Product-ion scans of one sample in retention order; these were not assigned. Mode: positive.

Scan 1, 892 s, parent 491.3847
mass|Relative intensity
270.3188|0.21
403.2144|0.24
407.0807|0.19
431.2375|0.40
433.2662|0.42
455.3273|0.19
473.2424|1.00
474.2680|0.65
482.6852|0.28
483.3369|0.19

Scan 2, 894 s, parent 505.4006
mass|Relative intensity
387.3821|0.33
393.2574|0.23
420.0713|0.19
445.2471|0.44
446.3492|0.23
447.1808|0.41
448.1504|0.27
487.5622|1.00
488.4357|0.67
497.0334|0.86

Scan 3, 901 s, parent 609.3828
mass|Relative intensity
283.1796|1.00
284.1741|0.13
409.3956|0.09
419.2975|0.16
423.2714|0.07
475.3938|0.16
549.3356|0.13
551.1654|0.08
591.5918|0.15
609.3752|0.15

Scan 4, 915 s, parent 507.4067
mass|Relative intensity
173.9499|0.24
240.9370|0.26
243.0166|0.29
253.0379|0.21
282.9765|0.19
371.1575|0.19
424.9846|0.18
488.9510|1.00
489.9498|0.25
507.4049|0.40

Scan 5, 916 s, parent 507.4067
mass|Relative intensity
419.2040|0.18
422.9903|0.13
447.1527|0.52
448.0524|0.30
449.0093|0.55
463.1248|0.20
471.2209|0.25
475.3680|0.13
489.3426|1.00
490.3645|0.22

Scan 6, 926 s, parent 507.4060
mass|Relative intensity
128.9534|0.16
173.9514|0.55
195.1221|0.15
225.0057|0.18
238.9859|0.17
240.9353|0.17
243.0170|0.25
424.9856|0.24
460.9464|0.15
488.9508|1.00

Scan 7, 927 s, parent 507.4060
mass|Relative intensity
394.9942|0.17
425.0675|0.16
447.2041|0.70
448.2849|0.38
449.2066|0.36
464.3380|0.29
471.3366|0.29
489.3563|1.00
490.3308|0.21
498.9742|0.25

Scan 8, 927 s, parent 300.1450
mass|Relative intensity
300.0746|0.01
300.1452|1.00
300.2181|0.01
300.2897|0.17

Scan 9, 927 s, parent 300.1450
mass|Relative intensity
123.0141|0.05
216.2013|0.06
230.1797|0.08
240.1736|0.15
241.1920|0.11
254.1342|0.15
265.1057|0.13
277.3452|0.08
282.1648|0.42
283.1795|1.00

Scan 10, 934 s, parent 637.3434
mass|Relative intensity
297.1268|0.03
311.1918|0.04
337.2097|0.04
353.2366|0.06
367.2586|0.12
375.1242|0.44
385.2467|0.04
417.2050|0.04
431.1907|1.00
581.3011|0.11

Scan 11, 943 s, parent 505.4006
mass|Relative intensity
417.4007|0.19
445.0514|0.37
447.2105|0.19
462.2603|0.20
463.2662|0.20
487.4065|0.74
488.4499|0.28
496.6632|0.37
497.4149|0.41
505.4069|1.00

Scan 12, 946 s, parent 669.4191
mass|Relative intensity
371.2579|0.17
425.1411|0.35
469.3902|0.21
482.6834|0.17
606.4990|0.22
609.3194|0.45
611.3679|1.00
613.4175|0.45
633.2314|0.36
651.3863|0.63

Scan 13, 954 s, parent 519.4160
mass|Relative intensity
431.1735|0.19
433.9677|0.18
435.0399|0.21
445.2742|0.23
459.2668|0.42
461.0396|0.80
475.1189|0.23
483.1869|0.17
501.3693|1.00
502.1700|0.37

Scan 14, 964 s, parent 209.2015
mass|Relative intensity
139.0981|0.15
148.9901|0.65
151.1910|0.12
153.1325|0.10
163.1376|0.11
166.9948|0.53
177.1957|0.04
181.1971|0.07
182.2357|0.34
191.0701|1.00

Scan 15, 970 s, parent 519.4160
mass|Relative intensity
431.1131|0.13
433.9302|0.13
459.1619|0.48
461.2709|0.39
475.3629|0.18
483.2585|0.30
500.7410|0.28
501.4120|1.00
502.3326|0.25
511.0303|0.17

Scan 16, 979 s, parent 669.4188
mass|Relative intensity
311.3391|0.05
423.2970|0.04
433.3373|0.03
453.4542|0.03
503.3240|0.04
571.5514|0.04
587.1821|0.04
609.1369|0.13
610.0711|0.06
611.4498|1.00

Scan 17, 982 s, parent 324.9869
mass|Relative intensity
114.0320|0.13
137.0763|0.09
181.1468|0.08
264.9803|0.27
266.0699|0.09
279.1626|0.23
283.0876|0.09
289.2037|0.20
305.9594|0.10
307.2279|1.00

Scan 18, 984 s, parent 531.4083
mass|Relative intensity
111.1247|0.09
122.9929|0.02
125.1287|0.02
167.1938|0.04
185.2291|0.04
273.2052|0.42
291.2023|0.30
345.2219|1.00
363.2116|0.02
513.3593|0.47

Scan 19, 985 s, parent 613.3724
mass|Relative intensity
205.0020|0.02
373.1904|0.03
444.1810|0.08
445.1841|0.10
499.2415|0.05
500.2441|0.46
501.2474|1.00
556.3077|0.05
557.3096|0.27
613.3783|0.02

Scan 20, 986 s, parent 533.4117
mass|Relative intensity
273.1664|0.34
274.1909|0.41
275.1565|0.34
291.1682|0.24
292.1846|0.31
345.2094|0.54
346.2041|1.00
347.1726|1.00
514.3989|0.79
515.3568|0.80

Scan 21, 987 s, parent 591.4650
mass|Relative intensity
385.2625|0.32
386.2054|0.22
387.4102|0.16
423.2754|0.15
461.3636|0.13
531.3016|0.18
532.4804|0.39
533.5695|0.57
573.3542|1.00
574.3837|0.58

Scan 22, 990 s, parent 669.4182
mass|Relative intensity
311.3254|0.31
429.2013|0.84
467.3603|0.23
481.4481|0.20
521.3896|0.24
606.4823|0.23
609.3249|0.66
611.3361|1.00
613.3177|0.22
651.7103|0.50

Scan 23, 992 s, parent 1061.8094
mass|Relative intensity
515.2523|0.32
531.3356|0.40
619.8798|0.45
718.7896|0.45
821.4929|0.89
887.5176|0.42
946.4796|0.48
1003.9465|0.60
1025.8644|0.26
1043.8195|1.00

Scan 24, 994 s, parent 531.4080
mass|Relative intensity
97.1065|0.02
111.1157|0.09
125.1282|0.03
167.1921|0.04
273.1870|0.44
291.1966|0.31
345.2365|1.00
363.3479|0.02
512.4766|0.03
513.4100|0.51

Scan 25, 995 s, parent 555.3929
mass|Relative intensity
219.0748|0.01
263.1987|0.08
264.2018|0.07
313.1815|0.87
314.1851|1.00
315.1768|0.71
374.1213|0.01
396.8025|0.02
499.2406|0.03
555.3954|0.44

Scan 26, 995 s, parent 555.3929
mass|Relative intensity
263.3157|0.02
264.2571|0.01
313.2229|0.72
314.2184|0.87
315.1914|1.00
316.1616|0.02
499.2853|0.03

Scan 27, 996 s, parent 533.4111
mass|Relative intensity
111.1250|0.10
273.1339|0.09
274.1917|0.15
275.1736|0.34
292.2242|0.15
293.1732|0.28
345.2201|0.17
346.2455|0.39
347.2104|1.00
515.3440|0.97

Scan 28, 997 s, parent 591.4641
mass|Relative intensity
335.3081|0.15
455.3744|0.13
529.3249|0.16
531.5585|0.20
532.3384|0.28
533.4930|1.00
534.3493|0.13
549.3738|0.13
573.2828|0.44
574.4831|0.62

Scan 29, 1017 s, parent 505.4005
mass|Relative intensity
357.2336|0.12
375.2708|0.11
421.0681|0.13
447.3007|0.19
475.1959|0.11
487.5295|0.62
488.4359|0.38
489.3505|0.10
497.1045|1.00
505.3962|1.00

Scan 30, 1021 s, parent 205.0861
mass|Relative intensity
120.0815|0.09
163.7980|0.08
205.0865|1.00

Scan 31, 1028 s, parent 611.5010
mass|Relative intensity
163.1814|0.02
255.2323|1.00
256.2358|0.79
349.1346|0.03
356.0729|0.04
375.0226|0.01
405.2010|0.03
443.1774|0.05
499.2407|0.53
555.3028|0.62

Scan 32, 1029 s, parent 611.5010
mass|Relative intensity
255.2223|0.43
256.2301|0.35
356.1322|0.04
481.2469|0.07
482.3073|0.11
499.2581|0.06
553.2731|0.05
555.2484|1.00
593.3262|0.08
594.3416|0.11

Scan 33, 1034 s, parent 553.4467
mass|Relative intensity
109.0647|0.06
128.9538|0.03
147.0993|0.09
181.0495|0.15
213.2314|0.04
263.1997|0.04
287.2913|0.18
313.1812|1.00
356.2829|0.03
413.3626|0.10

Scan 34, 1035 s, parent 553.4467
mass|Relative intensity
181.0105|0.01
199.0232|0.04
311.0998|0.32
313.1385|0.10
422.2571|0.06
423.2494|1.00
493.2458|0.02
495.1770|0.02
535.3258|0.02

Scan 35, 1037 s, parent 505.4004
mass|Relative intensity
421.0090|0.32
445.1306|0.44
445.9271|0.37
447.1123|0.46
449.2880|0.18
461.4001|0.27
469.3452|0.49
487.2416|1.00
488.4204|0.67
497.1077|1.00

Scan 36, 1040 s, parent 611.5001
mass|Relative intensity
198.8786|0.04
283.2703|0.04
311.7182|0.04
355.0689|0.05
356.0697|0.05
443.1786|0.10
499.2407|1.00
555.3022|0.25
600.0402|0.05
601.1604|0.04

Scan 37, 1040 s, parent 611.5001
mass|Relative intensity
355.1774|0.05
356.1008|0.09
367.1726|0.04
499.3281|0.05
527.1837|0.04
551.2845|0.09
553.3184|0.08
555.3507|1.00
593.5892|0.11
594.3979|0.04

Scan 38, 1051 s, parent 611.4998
mass|Relative intensity
101.1393|0.03
223.8660|0.03
260.7408|0.03
268.7940|0.03
443.1766|0.10
499.2402|1.00
526.2522|0.04
534.0336|0.03
555.3013|0.19
597.2027|0.03

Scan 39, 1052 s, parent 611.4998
mass|Relative intensity
355.0823|0.08
356.1122|0.07
499.3223|0.09
523.3240|0.04
551.2461|0.09
553.4043|0.09
555.2843|1.00
555.9435|0.05
593.3808|0.09
594.5241|0.09

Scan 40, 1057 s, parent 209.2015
mass|Relative intensity
139.1146|0.22
149.0435|0.76
151.1632|0.07
153.1534|0.07
163.1455|0.05
167.0279|0.52
173.1158|0.04
182.2016|0.44
191.0802|1.00
192.2395|0.02

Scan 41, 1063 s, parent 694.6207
mass|Relative intensity
131.0708|0.01
133.0863|1.00
151.0970|0.01
177.1126|0.29
195.1232|0.03
221.1391|0.04
239.1497|0.06
283.1758|0.08
327.2024|0.38

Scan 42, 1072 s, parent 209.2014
mass|Relative intensity
135.1525|0.05
139.1118|0.27
149.0351|0.81
151.1540|0.04
153.1714|0.08
163.0842|0.05
166.9585|0.51
181.1380|0.04
182.1704|0.41
190.9952|1.00

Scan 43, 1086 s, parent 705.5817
mass|Relative intensity
125.0001|0.02
184.0736|1.00
185.0772|0.26
186.0780|0.11

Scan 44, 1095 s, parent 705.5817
mass|Relative intensity
124.9999|0.02
184.0737|1.00
185.0772|0.27
186.0780|0.11

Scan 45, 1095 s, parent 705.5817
mass|Relative intensity
184.0638|1.00
185.0634|0.27
186.0532|0.10
686.6333|0.05
687.5886|0.11
705.5864|0.02

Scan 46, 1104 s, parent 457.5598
mass|Relative intensity
121.0320|1.00
122.0644|0.02
123.0746|0.01
319.6695|0.01
397.2067|0.01
439.3390|0.01

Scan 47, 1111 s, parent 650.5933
mass|Relative intensity
133.0863|1.00
151.0969|0.02
177.1125|0.33
195.1232|0.10
221.1389|0.02
239.1496|0.10
283.1757|0.71

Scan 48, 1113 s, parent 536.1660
mass|Relative intensity
147.0661|0.16
149.0452|0.43
221.0849|0.14
281.0519|1.00
299.0623|0.61
326.9665|0.12
341.0187|0.16
344.9772|0.14
359.0297|0.09
415.0378|0.48

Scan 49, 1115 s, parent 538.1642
mass|Relative intensity
147.0659|0.28
149.0452|0.72
281.0518|0.88
282.0523|0.41
283.0492|1.00
299.0621|0.52
300.0629|0.25
301.0597|0.63
343.0163|0.21
417.0355|0.90

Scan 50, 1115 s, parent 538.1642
mass|Relative intensity
281.0859|0.08
282.0591|0.05
283.0516|0.10
299.0888|0.02
301.0554|0.02
505.0848|0.40
520.2510|0.07
521.1572|1.00

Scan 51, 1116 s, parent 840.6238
mass|Relative intensity
478.3608|0.08
526.3527|0.30
655.5563|0.91
657.4875|0.09
755.5248|1.00
780.5570|0.19
781.5404|0.27
782.5822|0.93
804.5182|0.22
805.6100|0.11

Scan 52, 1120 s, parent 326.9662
mass|Relative intensity
89.1213|0.24
133.0727|0.77
177.1463|0.52
221.1014|0.21
251.0401|0.48
253.2494|0.24
267.1183|0.36
282.9841|0.30
308.6677|0.32
309.3588|1.00

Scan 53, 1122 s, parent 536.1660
mass|Relative intensity
147.0660|0.16
149.0452|0.45
221.0849|0.13
223.0644|0.09
281.0518|1.00
299.0622|0.59
326.9664|0.12
341.0184|0.17
344.9771|0.15
415.0376|0.46

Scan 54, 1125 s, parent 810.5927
mass|Relative intensity
177.0090|0.01
184.0130|1.00
185.0168|0.25
186.0211|0.08
309.2025|0.02
327.1805|0.02
415.1757|0.38
648.6062|0.02
752.6631|0.02
793.5491|0.04

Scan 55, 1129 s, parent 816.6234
mass|Relative intensity
478.3027|0.11
502.3165|0.33
675.1835|0.06
757.5255|0.08
758.6339|1.00
780.5082|0.26
781.6367|0.11
797.6830|0.05
798.6218|0.07
799.6241|0.12

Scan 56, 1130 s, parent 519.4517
mass|Relative intensity
429.4059|1.00
459.3142|0.05
460.2786|0.04
461.2751|0.06
463.4124|0.03
484.3576|0.04
486.5010|0.03
487.5271|0.17
501.4089|0.16
502.4561|0.03

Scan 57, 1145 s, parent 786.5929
mass|Relative intensity
184.0475|1.00
185.0463|0.27
186.0422|0.10
524.5202|0.01
655.4733|0.09
656.4780|0.36
726.4327|0.01
728.6075|0.02
768.5951|0.01
786.5983|0.06

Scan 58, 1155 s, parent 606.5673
mass|Relative intensity
133.0662|0.04
177.0850|0.02
195.1084|0.01
239.1144|1.00
407.2808|0.20
421.2901|0.18

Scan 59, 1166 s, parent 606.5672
mass|Relative intensity
133.0341|0.05
177.0622|0.02
239.1412|1.00
393.2887|0.03
407.2727|0.25
421.3241|0.25
550.3589|0.04

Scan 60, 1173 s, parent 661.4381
mass|Relative intensity
437.1879|0.03
493.2509|0.34
549.3139|1.00
605.3766|0.98
661.4386|0.40

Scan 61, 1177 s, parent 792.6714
mass|Relative intensity
125.0000|0.03
184.0736|0.89
252.2690|0.11
264.2691|1.00
282.2797|0.10
600.6091|0.01
612.6082|0.03
614.6249|0.04
630.6197|0.03

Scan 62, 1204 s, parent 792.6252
mass|Relative intensity
104.1070|0.09
125.0004|0.03
184.0737|1.00
250.2527|0.04
262.2536|0.43
264.2689|0.02
280.2636|0.03
478.3299|0.11
554.3693|0.01
774.5867|0.02

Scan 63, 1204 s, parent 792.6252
mass|Relative intensity
184.0299|0.48
262.2012|0.36
478.3369|0.42
612.6027|1.00
630.6627|0.38
651.5585|0.25
663.8602|0.14
664.5372|0.17
734.6141|0.38
774.6558|0.76

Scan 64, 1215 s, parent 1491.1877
mass|Relative intensity
713.6794|0.02
731.6846|0.56
732.6761|0.18
745.6863|0.03
760.7124|0.77
761.6649|0.26
774.6735|0.09
775.6786|0.03
943.7341|1.00
944.6757|0.43

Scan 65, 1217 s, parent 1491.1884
mass|Relative intensity
713.6027|0.02
730.9436|0.03
731.6172|0.50
745.5952|0.03
760.5747|0.70
774.6008|0.09
863.7285|0.02
914.6294|0.02
943.6460|1.00
944.3900|0.02

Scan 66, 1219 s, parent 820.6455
mass|Relative intensity
184.1074|0.31
504.3875|0.05
637.5982|0.04
651.5924|0.01
761.5824|0.28
762.6755|0.54
782.6740|1.00
783.6934|0.31
784.7542|0.02
803.8218|0.03

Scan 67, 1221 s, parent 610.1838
mass|Relative intensity
149.0452|0.14
221.0849|0.32
239.0957|0.08
266.9997|0.12
281.0519|0.21
285.0105|0.20
299.0624|0.13
355.0707|1.00
400.9855|0.16
415.0378|0.11

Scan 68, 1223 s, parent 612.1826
mass|Relative intensity
149.0452|0.19
221.0848|0.39
223.0812|0.15
281.0517|0.18
285.0104|0.18
287.0071|0.13
355.0706|0.61
356.0715|0.40
357.0687|1.00
402.9836|0.22

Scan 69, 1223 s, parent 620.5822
mass|Relative intensity
133.0862|0.96
151.0969|0.11
177.1125|0.17
195.1230|0.11
221.1389|0.01
239.1494|1.00

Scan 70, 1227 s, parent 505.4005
mass|Relative intensity
151.0714|0.82
152.0930|0.14
319.2729|0.25
320.2785|0.47
446.2162|0.09
447.3879|0.13
487.4719|0.15
488.4875|0.27
497.0466|0.16
505.3946|1.00

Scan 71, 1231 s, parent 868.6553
mass|Relative intensity
146.9823|1.00
504.3515|0.47
506.3636|0.25
526.3293|0.65
600.5043|0.29
603.5389|0.42
625.5137|0.34
649.5094|0.23
749.5076|0.32
808.5847|0.31

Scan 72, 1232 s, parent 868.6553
mass|Relative intensity
478.4551|0.02
504.3804|0.06
506.4467|0.05
526.4146|0.09
783.6184|0.21
808.6422|0.27
809.5956|0.10
810.7703|1.00
832.7814|0.06
833.7809|0.05

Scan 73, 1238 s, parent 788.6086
mass|Relative intensity
184.0326|1.00
185.0313|0.27
186.0378|0.10
404.3670|0.01
523.5167|0.01
524.4180|0.01
729.6392|0.03
730.8004|0.02
771.7150|0.02
788.6127|0.19

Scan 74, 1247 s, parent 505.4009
mass|Relative intensity
339.3351|0.04
364.0042|0.07
417.4359|0.05
445.3777|0.07
447.3553|1.00
449.4846|0.05
487.2950|0.39
488.3471|0.27
496.8349|0.25
497.4973|0.21

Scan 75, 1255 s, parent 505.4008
mass|Relative intensity
313.2081|0.12
319.1534|0.16
445.2088|0.34
446.2035|0.13
447.3076|0.53
449.2711|0.12
469.0756|0.17
487.2180|0.94
488.3682|0.51
497.1903|1.00

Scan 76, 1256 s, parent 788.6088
mass|Relative intensity
184.0723|1.00
185.0636|0.22
186.0307|0.10
664.5289|0.02
712.5973|0.02
728.3231|0.02
729.4918|0.04
730.6688|0.02
770.5666|0.03
771.6223|0.03

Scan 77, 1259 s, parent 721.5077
mass|Relative intensity
184.0845|1.00
185.1901|0.33
186.1658|0.47
255.2039|0.23
479.3434|0.32
545.3282|0.21
596.5718|0.26
661.4312|0.53
662.7108|0.26
703.6497|0.23

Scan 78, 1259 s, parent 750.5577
mass|Relative intensity
125.0004|0.02
146.9824|0.02
184.0738|1.00
185.0774|0.20
186.0780|0.07
551.3243|0.01

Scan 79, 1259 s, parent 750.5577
mass|Relative intensity
184.0488|1.00
185.0176|0.20
186.0663|0.04
364.3211|0.02
625.6070|0.08
626.5314|0.15
663.3610|0.11
692.5706|0.02
732.5295|0.02
733.6059|0.02

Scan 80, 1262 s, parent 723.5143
mass|Relative intensity
185.1761|0.04
599.5771|0.21
608.5394|0.05
663.4826|0.54
664.5209|1.00
665.4344|0.03
704.8338|0.04
705.6242|0.26
706.5248|0.26
723.5235|0.40

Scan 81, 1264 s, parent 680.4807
mass|Relative intensity
264.2866|0.07
535.4657|0.59
551.3381|0.06
557.5349|0.45
620.4976|0.12
622.7429|0.11
624.2141|0.20
662.5347|0.17
663.4567|0.42
680.4898|1.00

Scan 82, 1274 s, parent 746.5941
mass|Relative intensity
184.0183|1.00
184.9681|0.15
185.9912|0.02
481.3336|0.01
504.3377|0.03
505.3223|0.05

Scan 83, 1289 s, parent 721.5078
mass|Relative intensity
184.0280|1.00
185.0418|0.11
533.2845|0.05
563.4948|0.05
661.2836|0.14
662.6461|0.06
663.4802|0.10
703.4944|0.22
704.3688|0.11
710.9623|0.05

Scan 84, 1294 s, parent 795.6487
mass|Relative intensity
104.1069|0.06
146.9822|0.23
184.0738|0.80
185.0770|0.08
590.5604|0.34
612.5428|0.22
654.5549|0.57
735.5306|0.08
736.5356|1.00
777.6051|0.04

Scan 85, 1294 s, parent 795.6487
mass|Relative intensity
184.1205|0.03
513.4230|0.01
612.5911|0.03
653.6469|0.08
654.5464|0.98
655.1787|0.03
735.6797|0.13
736.5327|1.00
737.3615|0.01
777.5766|0.06

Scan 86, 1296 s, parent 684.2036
mass|Relative intensity
149.0452|0.26
221.0849|0.43
225.0435|0.25
281.0519|0.19
285.0105|0.15
341.0187|1.00
355.0708|0.65
359.0295|0.64
400.9854|0.16
429.0898|0.38

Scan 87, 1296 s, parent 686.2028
mass|Relative intensity
149.0451|0.47
221.0849|0.61
341.0184|0.98
342.0193|0.57
343.0164|1.00
355.0707|0.54
357.0685|0.61
359.0295|0.62
361.0271|0.65
431.0877|0.47

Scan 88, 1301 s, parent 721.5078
mass|Relative intensity
138.0423|0.04
146.9825|0.06
158.9168|0.04
184.0739|1.00
185.0775|0.10
211.1429|0.04
284.9851|0.04
508.4343|0.04
509.5269|0.05
624.1394|0.04

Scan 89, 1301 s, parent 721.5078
mass|Relative intensity
184.1306|0.95
591.5171|0.38
597.7378|0.40
636.4975|0.36
661.3692|0.57
663.2656|0.52
679.3966|0.28
703.0947|0.28
703.9514|1.00
704.7953|0.27

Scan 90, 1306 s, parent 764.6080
mass|Relative intensity
184.0082|1.00
185.0221|0.23
186.0384|0.07
525.4725|0.01

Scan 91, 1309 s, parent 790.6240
mass|Relative intensity
184.0376|1.00
185.0424|0.24
186.0554|0.09
610.6567|0.01
747.5410|0.02
790.6270|0.12

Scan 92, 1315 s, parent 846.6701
mass|Relative intensity
149.0112|0.02
184.0738|0.23
248.8563|0.02
281.2480|0.13
283.2637|1.00
309.2796|0.87
311.2952|0.19
504.3446|0.10
506.3611|0.03
846.6758|0.02

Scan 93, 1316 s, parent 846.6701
mass|Relative intensity
281.2643|0.17
283.2695|0.85
309.2953|0.82
311.3177|0.17
504.3891|0.25
787.5847|0.15
788.6653|1.00
810.5902|0.20
811.5859|0.09
829.5958|0.08

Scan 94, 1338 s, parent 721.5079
mass|Relative intensity
127.0513|0.17
184.0738|1.00
257.9326|0.15
259.9496|0.19
332.2086|0.16
633.8986|0.17
645.1540|0.18
679.9322|0.16
710.6899|0.19

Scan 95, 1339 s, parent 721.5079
mass|Relative intensity
465.5709|0.03
591.4368|0.04
636.5607|0.08
639.3085|0.03
661.5522|0.10
663.5582|0.07
702.9995|0.06
703.6504|0.09
704.5746|0.08
721.4972|1.00

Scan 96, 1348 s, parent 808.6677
mass|Relative intensity
139.0157|0.08
146.9823|0.09
184.0739|1.00
185.0776|0.25
186.0782|0.19
198.0894|0.86
262.2527|0.10
624.5661|0.08
625.5748|0.51
749.5710|0.18

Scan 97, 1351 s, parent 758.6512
mass|Relative intensity
281.2483|0.11
283.2638|1.00
309.2796|0.96
311.2950|0.12

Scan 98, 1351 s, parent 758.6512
mass|Relative intensity
281.2332|0.10
283.2267|0.93
283.9049|0.02
309.2438|1.00
311.2662|0.13
740.7247|0.02
741.6183|0.09

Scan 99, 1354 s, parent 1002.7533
mass|Relative intensity
254.2483|1.00
262.2544|0.02
282.2791|0.06
374.2116|0.03
650.5172|0.03
651.5329|0.02
945.5723|0.02
946.5711|0.03
983.7097|0.04
984.6990|0.03

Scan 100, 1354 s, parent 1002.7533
mass|Relative intensity
254.2249|1.00
282.2497|0.09
651.5576|0.26
747.6241|0.02
748.5579|0.05
749.6439|0.09
945.6617|0.02
983.8148|0.02
984.8263|0.02
985.8188|0.02

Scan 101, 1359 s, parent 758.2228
mass|Relative intensity
147.0661|0.19
149.0453|0.53
221.0850|0.48
225.0435|0.25
281.0520|1.00
299.0624|0.62
341.0188|0.72
355.0708|0.43
359.0296|0.44
415.0379|0.57

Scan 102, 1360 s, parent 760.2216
mass|Relative intensity
149.0452|0.78
221.0850|0.59
281.0521|1.00
282.0526|0.42
283.0492|0.40
299.0625|0.59
341.0187|0.61
343.0165|0.39
355.0710|0.36
359.0296|0.39

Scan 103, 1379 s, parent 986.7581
mass|Relative intensity
254.1927|1.00
282.2872|0.18
374.2365|0.05
375.3387|0.02
635.4507|0.09
705.5947|0.02
731.5604|0.09
732.5361|0.25
733.5403|0.19
986.7596|0.13

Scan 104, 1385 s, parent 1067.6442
mass|Relative intensity
731.2712|0.01
787.3326|0.19
843.3950|0.91
899.4572|1.00
955.5197|0.99
1011.5836|0.18
1067.6443|0.01

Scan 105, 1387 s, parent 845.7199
mass|Relative intensity
104.1070|0.12
184.0737|0.93
185.0770|0.12
268.1301|0.08
571.4103|0.07
612.6097|0.10
732.2773|0.09
733.2788|0.43
788.3452|0.14
789.3385|1.00

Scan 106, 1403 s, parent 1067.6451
mass|Relative intensity
843.3915|0.01
899.4578|0.10
955.5201|1.00
1011.5839|0.38
1067.6450|0.07

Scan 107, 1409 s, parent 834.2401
mass|Relative intensity
149.0451|0.54
184.0737|0.89
221.0847|0.63
281.0518|0.57
283.0496|0.26
285.0105|0.27
299.0629|0.36
355.0703|1.00
356.0713|0.52
357.0685|0.75

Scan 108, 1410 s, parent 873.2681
mass|Relative intensity
589.6170|0.22
710.5935|0.53
711.6502|0.27
796.7296|0.25
812.7890|0.77
813.6395|0.91
814.7203|0.53
815.5876|0.19
854.7506|0.92
855.6727|1.00

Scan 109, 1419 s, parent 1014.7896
mass|Relative intensity
282.2964|1.00
310.3265|0.26
374.2022|0.16
375.2256|0.08
731.6010|0.13
732.6072|0.35
733.6239|0.19
759.6331|0.26
760.6274|0.72
761.6343|0.24

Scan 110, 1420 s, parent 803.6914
mass|Relative intensity
184.0476|1.00
185.0316|0.26
186.0263|0.06
743.7492|0.01
747.5682|0.04
785.7404|0.25

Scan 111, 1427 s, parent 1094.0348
mass|Relative intensity
224.9742|0.77
321.2340|0.79
439.9453|0.90
444.9261|0.92
480.7347|0.80
576.0437|1.00
720.5779|0.93
757.6166|0.77
775.5396|0.81
809.2125|0.85

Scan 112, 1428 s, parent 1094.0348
mass|Relative intensity
367.3665|0.10
465.8949|0.09
651.6344|0.36
748.6996|0.19
749.6010|1.00
750.6677|0.19
961.9023|0.06
1034.5618|0.06
1035.9130|0.32
1075.2875|0.08

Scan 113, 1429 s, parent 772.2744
mass|Relative intensity
147.0661|0.14
149.0453|0.39
207.0329|0.20
221.0849|1.00
225.0435|0.49
239.0957|0.25
281.0519|0.37
295.1040|0.26
299.0625|0.23
369.1231|0.10

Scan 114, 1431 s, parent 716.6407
mass|Relative intensity
283.3090|0.91
311.3150|1.00
311.9839|0.03
699.0819|0.08
699.6943|0.28

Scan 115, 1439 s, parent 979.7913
mass|Relative intensity
677.6779|0.15
691.5159|0.14
791.7342|0.19
863.7944|0.39
894.7269|0.23
919.7774|0.24
944.1511|0.19
944.9341|1.00
950.3184|0.14
961.8813|0.48

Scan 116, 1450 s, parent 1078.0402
mass|Relative intensity
465.5398|0.10
466.4706|0.05
635.6537|0.16
636.5424|0.05
731.5923|0.12
732.5212|0.34
733.4881|1.00
734.7205|0.07
837.7886|0.04
1059.9166|0.10

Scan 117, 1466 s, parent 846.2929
mass|Relative intensity
147.0659|0.12
149.0451|0.38
207.0327|0.22
221.0848|1.00
225.0433|0.54
239.0955|0.26
281.0517|0.39
295.1037|0.19
299.0622|0.24
355.0707|0.10

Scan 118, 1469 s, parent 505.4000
mass|Relative intensity
253.0676|0.16
407.3774|0.13
445.1763|0.38
446.3304|0.14
447.2092|0.33
459.4229|0.16
487.3972|1.00
488.2975|0.40
496.2318|0.20
496.9507|0.75

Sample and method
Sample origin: Homo sapiens
Mass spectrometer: LTQ Velos ETD
Preparation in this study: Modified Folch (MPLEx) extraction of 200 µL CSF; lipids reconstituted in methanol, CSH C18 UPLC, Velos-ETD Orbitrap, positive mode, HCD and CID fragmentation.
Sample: clinical group: reference population (no known metabolic disease); method: lipidomics LC-MS/MS positive mode; material: cerebrospinal fluid
Project: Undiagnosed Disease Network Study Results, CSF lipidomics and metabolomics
